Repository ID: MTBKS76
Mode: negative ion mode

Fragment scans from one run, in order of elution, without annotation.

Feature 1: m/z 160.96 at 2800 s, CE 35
85.01:4 88.94:2 100.91:12 113.13:3 114.78:10 124.91:87 126.02:7 126.99:4 128.13:4 130.72:8 143.05:14 161.10:100

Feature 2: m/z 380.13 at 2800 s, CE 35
242.85:3 265.04:42 266.07:5 302.07:100 303.09:15 306.10:5 310.92:4 321.02:2 322.94:3 334.98:3 337.18:3 346.01:3

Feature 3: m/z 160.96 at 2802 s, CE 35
101.06:2 124.93:50 125.78:5 126.83:4 130.98:2 160.90:100

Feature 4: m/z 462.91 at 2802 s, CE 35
218.99:4 220.88:5 394.91:4 403.17:3 404.07:17 404.81:100 405.88:14 416.95:3

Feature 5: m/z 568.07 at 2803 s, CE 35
207.01:15 218.96:2 304.18:14 324.95:3 347.84:100 348.89:7 432.64:3 498.75:4 500.67:7 521.84:6 522.75:3 524.34:3 536.04:2

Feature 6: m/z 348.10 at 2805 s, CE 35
206.97:97 208.09:4 279.00:7 281.02:3 290.85:39 304.01:100 305.08:7

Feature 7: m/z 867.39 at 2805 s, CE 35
322.82:11 340.83:12 383.01:8 457.11:6 465.15:12 466.22:5 499.18:24 506.89:29 507.90:6 524.73:37 619.20:9 625.70:5 660.49:5 661.15:41 668.08:98 669.08:19 670.07:7 703.00:6 709.98:70 711.10:15 762.88:5 797.37:5 805.05:15 819.10:5 820.22:5 821.27:7 822.55:46 823.18:100

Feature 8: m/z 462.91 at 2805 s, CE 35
160.97:4 162.88:4 218.96:4 220.94:7 394.80:4 402.75:2 404.21:29 404.90:100 405.94:18 415.86:3 417.32:3

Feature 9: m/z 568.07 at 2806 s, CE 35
207.02:20 219.09:7 304.11:21 322.89:3 324.93:3 347.13:5 347.91:100 349.02:7 430.67:2 432.56:3 437.02:2 483.92:3 498.78:8 499.80:3 500.74:13 505.95:3 508.92:3 510.21:4 521.72:17 523.16:3 524.98:5 549.02:3 558.37:3

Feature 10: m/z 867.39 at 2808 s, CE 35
262.89:8 304.86:4 322.35:4 340.90:10 382.88:5 457.19:5 465.12:6 499.34:15 507.01:13 507.97:5 524.81:17 619.11:8 643.37:4 661.12:44 662.24:4 668.11:55 669.01:10 670.18:4 703.00:5 709.99:43 711.10:13 727.90:4 762.92:4 804.77:15 805.54:4 819.73:4 822.95:100 823.91:5

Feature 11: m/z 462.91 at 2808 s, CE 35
160.96:3 162.94:2 218.91:6 220.93:6 394.87:4 402.85:3 404.09:21 404.83:100 405.84:15 415.82:3

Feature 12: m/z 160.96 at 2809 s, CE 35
71.10:3 84.93:4 88.98:2 124.85:45 126.06:2 131.18:2 132.01:2 133.06:3 160.94:100

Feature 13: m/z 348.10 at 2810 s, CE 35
207.01:97 208.12:5 278.91:7 280.98:5 290.87:40 304.00:100 305.03:7

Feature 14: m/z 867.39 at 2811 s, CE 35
304.69:6 321.69:6 322.84:10 341.01:14 382.76:6 457.31:9 465.08:9 499.29:15 507.04:26 507.98:7 524.70:20 608.19:7 619.37:7 625.76:9 643.19:6 661.25:69 662.25:9 668.08:100 669.09:22 710.01:87 711.13:15 712.45:8 763.15:6 805.11:23 819.16:7 819.83:10 822.51:12 823.11:97

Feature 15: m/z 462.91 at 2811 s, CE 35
160.90:3 218.76:5 220.96:5 394.83:3 402.94:3 404.02:19 404.83:100 405.83:14 415.72:5

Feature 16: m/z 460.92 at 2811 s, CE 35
160.99:3 218.99:9 304.13:4 392.85:5 402.82:100 403.94:16 413.85:5 414.96:4 415.97:5

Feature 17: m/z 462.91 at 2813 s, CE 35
161.05:2 218.89:5 220.97:5 394.79:3 403.86:14 404.83:100 405.92:13 415.86:3

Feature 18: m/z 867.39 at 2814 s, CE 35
321.85:6 322.88:8 340.96:7 422.94:5 465.12:13 499.31:5 506.88:33 508.02:9 524.76:29 608.04:5 625.73:8 643.29:8 645.81:5 661.30:57 662.28:5 668.07:100 669.09:31 710.04:79 711.16:22 711.96:5 728.22:9 728.96:4 798.62:6 799.69:6 805.07:10 819.57:10 820.95:11 822.89:60

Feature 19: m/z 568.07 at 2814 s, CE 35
207.02:19 218.97:2 266.79:3 303.97:17 323.03:3 347.87:100 348.95:5 498.47:4 500.07:6 500.86:15 506.20:5 508.88:3 510.75:7 519.94:2 520.99:5 521.72:7 522.75:4

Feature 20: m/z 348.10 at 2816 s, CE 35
206.98:96 208.09:6 278.87:6 280.96:5 290.83:37 304.01:100 305.11:8

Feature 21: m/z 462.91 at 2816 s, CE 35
160.99:4 162.94:4 218.93:6 220.98:6 326.94:2 394.97:6 402.75:3 404.00:20 404.86:100 405.90:19

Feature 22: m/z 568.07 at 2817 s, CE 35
206.98:19 218.94:3 304.05:19 322.75:8 324.87:2 347.90:100 348.88:2 416.76:3 432.83:3 483.52:2 498.61:5 500.14:2 500.78:8 506.19:3 508.53:5 510.75:4 520.65:3 521.70:8 522.64:6 523.68:3

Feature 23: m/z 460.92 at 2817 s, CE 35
160.97:3 207.06:3 218.95:11 303.97:3 392.84:6 402.80:100 403.84:13 413.77:6 415.97:4

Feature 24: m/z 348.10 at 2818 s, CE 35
207.01:97 208.18:3 278.89:6 280.97:3 290.90:34 304.04:100 305.04:6

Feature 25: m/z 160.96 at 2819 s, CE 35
86.67:5 96.77:5 115.15:3 124.93:51 126.02:7 134.22:8 142.98:18 160.97:100

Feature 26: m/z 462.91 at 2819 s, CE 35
160.94:2 219.02:4 220.93:7 286.88:3 394.48:3 402.88:4 404.06:23 404.82:100 405.73:15 415.72:3 417.94:4

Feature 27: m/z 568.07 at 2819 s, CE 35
207.03:15 218.91:3 304.08:21 322.76:4 347.87:100 348.89:4 432.95:4 498.72:10 500.29:5 500.95:6 508.79:8 521.60:4 523.10:3

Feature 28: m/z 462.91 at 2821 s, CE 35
162.98:3 218.95:5 221.03:3 394.88:4 403.29:3 404.05:19 404.87:100 405.85:14 415.82:3 417.77:2

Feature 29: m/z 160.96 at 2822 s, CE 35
73.06:4 83.06:2 86.86:2 89.11:3 98.03:2 124.91:61 126.17:2 131.03:4 141.14:4 160.92:100

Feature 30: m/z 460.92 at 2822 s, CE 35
160.96:2 206.96:3 218.83:13 380.07:2 392.83:7 402.86:100 403.94:14 413.99:3 415.28:3 416.05:4

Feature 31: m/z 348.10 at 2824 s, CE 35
206.96:100 208.06:4 278.86:7 280.86:3 290.83:40 303.99:98 305.03:5

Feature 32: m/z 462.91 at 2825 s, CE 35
160.91:3 163.00:3 218.88:7 220.92:6 394.92:4 402.96:3 404.16:23 404.88:100 405.91:19 415.83:5 416.76:3

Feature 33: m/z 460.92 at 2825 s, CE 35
160.96:4 218.83:11 392.88:6 402.80:100 403.86:16 413.84:3 415.09:3 416.04:5

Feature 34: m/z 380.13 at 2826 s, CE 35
242.92:3 265.14:36 266.10:8 302.06:100 303.08:20 310.78:4 334.88:3 345.97:5

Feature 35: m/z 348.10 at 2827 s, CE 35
206.98:100 208.12:7 278.88:5 280.92:3 290.87:41 303.97:98 305.03:9

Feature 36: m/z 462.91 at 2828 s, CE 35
160.94:3 162.92:4 218.98:5 220.93:5 286.91:2 395.14:4 402.93:2 404.08:27 404.78:100 405.74:20 415.64:4 416.82:2

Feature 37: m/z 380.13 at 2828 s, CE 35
242.84:4 265.05:39 266.15:4 302.06:100 303.10:20 305.95:4 310.74:4 323.00:3 336.85:2 346.01:3

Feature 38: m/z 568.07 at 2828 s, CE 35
206.98:24 219.00:3 304.08:25 322.91:4 324.75:4 347.41:12 348.04:100 430.62:2 432.52:10 498.86:9 499.73:3 500.65:12 508.26:3 508.97:5 509.88:4 510.98:4 520.13:5 521.26:5 522.06:6 523.14:3 524.88:3 535.43:2 549.58:4 550.95:3

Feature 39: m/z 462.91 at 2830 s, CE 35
160.94:2 162.91:3 218.93:5 221.00:5 394.89:4 403.87:10 404.86:100 405.89:18 415.95:4

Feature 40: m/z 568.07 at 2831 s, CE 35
207.03:17 218.89:6 220.99:2 303.97:20 322.94:5 347.87:100 348.88:3 430.56:3 432.78:6 498.86:10 500.86:11 508.57:7 510.90:4 520.66:3 521.78:6 523.01:6 524.25:4 535.02:2

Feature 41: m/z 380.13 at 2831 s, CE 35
242.85:4 265.02:38 266.08:5 302.05:100 303.10:20 306.03:3 310.88:5 321.04:2 337.00:2 346.07:3

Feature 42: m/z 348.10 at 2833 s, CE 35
206.98:94 208.14:3 278.90:6 281.02:4 290.92:41 304.07:100 305.14:5

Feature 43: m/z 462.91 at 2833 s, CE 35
218.88:7 220.90:3 394.80:4 403.10:4 404.00:12 404.78:100 405.83:16 417.15:2

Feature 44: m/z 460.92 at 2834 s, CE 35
160.94:4 207.06:3 218.90:11 304.06:5 392.77:7 402.78:100 403.87:15 413.94:6 415.88:3

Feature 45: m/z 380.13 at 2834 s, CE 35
242.95:4 265.05:37 266.19:5 302.01:100 303.09:15 310.83:5 322.98:2 334.88:3 346.03:3

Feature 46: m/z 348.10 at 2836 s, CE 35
206.96:92 208.08:4 278.80:6 281.08:2 290.78:36 303.97:100 305.10:7

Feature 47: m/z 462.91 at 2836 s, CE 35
160.83:2 162.97:2 219.01:5 221.01:5 393.80:2 394.93:4 403.09:4 404.07:21 404.81:100 405.94:16 417.95:2

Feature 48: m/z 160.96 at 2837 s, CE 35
114.88:6 116.93:7 124.91:84 126.10:5 131.15:6 133.27:7 160.90:100

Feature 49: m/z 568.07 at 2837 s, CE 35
206.92:18 219.02:3 303.98:18 322.86:3 324.97:2 347.86:100 348.76:2 432.82:3 455.12:3 484.82:2 498.94:4 499.73:2 500.74:9 510.84:3 521.05:8 521.92:8 548.28:2

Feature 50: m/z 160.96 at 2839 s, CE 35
87.86:3 124.94:45 129.13:3 131.04:2 132.12:6 160.81:100

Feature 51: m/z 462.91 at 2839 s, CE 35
160.94:3 162.74:3 218.83:6 220.96:3 393.98:2 394.95:3 402.84:9 403.86:12 404.81:100 405.88:15 415.89:4 416.86:2
